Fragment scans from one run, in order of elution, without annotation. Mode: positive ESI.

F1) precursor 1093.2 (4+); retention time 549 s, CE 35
1031.8 (49) 1053.2 (101) 1055.9 (113) 1057.7 (103) 1060.3 (287) 1064.6 (287) 1369.9 (76) 1375.4 (116) 1381.4 (367) 1413.4 (232) 1419.1 (1000) 1420.1 (50)

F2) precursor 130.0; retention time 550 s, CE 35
83.9 (1000)

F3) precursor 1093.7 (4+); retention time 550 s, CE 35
1036.5 (60) 1049.2 (50) 1053.8 (46) 1056.1 (152) 1058.0 (99) 1060.5 (327) 1064.8 (296) 1364.8 (40) 1370.3 (51) 1376.0 (135) 1380.9 (42) 1381.8 (390) 1413.7 (178) 1419.5 (1000)

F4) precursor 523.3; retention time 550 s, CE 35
201.2 (69) 215.2 (47) 257.2 (229) 275.2 (1000) 341.1 (49) 383.3 (68) 441.9 (91) 460.9 (46) 479.3 (99) 487.2 (75) 505.2 (325) 514.1 (98)

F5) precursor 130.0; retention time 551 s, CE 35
83.9 (1000)

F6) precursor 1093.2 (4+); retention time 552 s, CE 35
1027.5 (40) 1031.9 (51) 1048.9 (58) 1053.5 (87) 1055.9 (162) 1057.6 (74) 1060.2 (250) 1064.6 (292) 1343.7 (71) 1364.2 (64) 1369.8 (62) 1375.3 (116) 1376.1 (44) 1381.4 (357) 1407.4 (42) 1412.8 (45) 1413.5 (163) 1419.1 (1000)

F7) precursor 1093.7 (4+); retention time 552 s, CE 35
1049.2 (62) 1051.7 (56) 1053.5 (41) 1056.1 (144) 1057.8 (120) 1060.5 (264) 1064.7 (280) 1065.5 (59) 1370.2 (42) 1375.8 (109) 1376.5 (44) 1381.8 (387) 1407.8 (44) 1413.3 (97) 1414.0 (73) 1418.7 (53) 1419.5 (1000)

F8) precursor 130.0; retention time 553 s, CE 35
84.0 (1000)

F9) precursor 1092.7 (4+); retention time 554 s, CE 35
1027.6 (46) 1036.0 (41) 1051.4 (85) 1053.2 (111) 1055.7 (157) 1056.3 (46) 1057.5 (118) 1060.2 (303) 1064.5 (358) 1343.8 (40) 1364.7 (42) 1369.7 (60) 1375.7 (196) 1381.4 (518) 1412.9 (46) 1413.5 (184) 1419.0 (1000) 1419.9 (77)

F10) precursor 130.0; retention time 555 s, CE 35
83.9 (1000)

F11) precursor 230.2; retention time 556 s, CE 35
212.1 (1000)

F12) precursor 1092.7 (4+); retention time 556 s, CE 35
1051.1 (60) 1052.1 (48) 1053.2 (83) 1055.9 (120) 1057.5 (137) 1060.2 (310) 1064.7 (280) 1375.8 (115) 1381.1 (298) 1381.7 (141) 1407.6 (47) 1412.7 (70) 1413.6 (150) 1419.0 (1000)
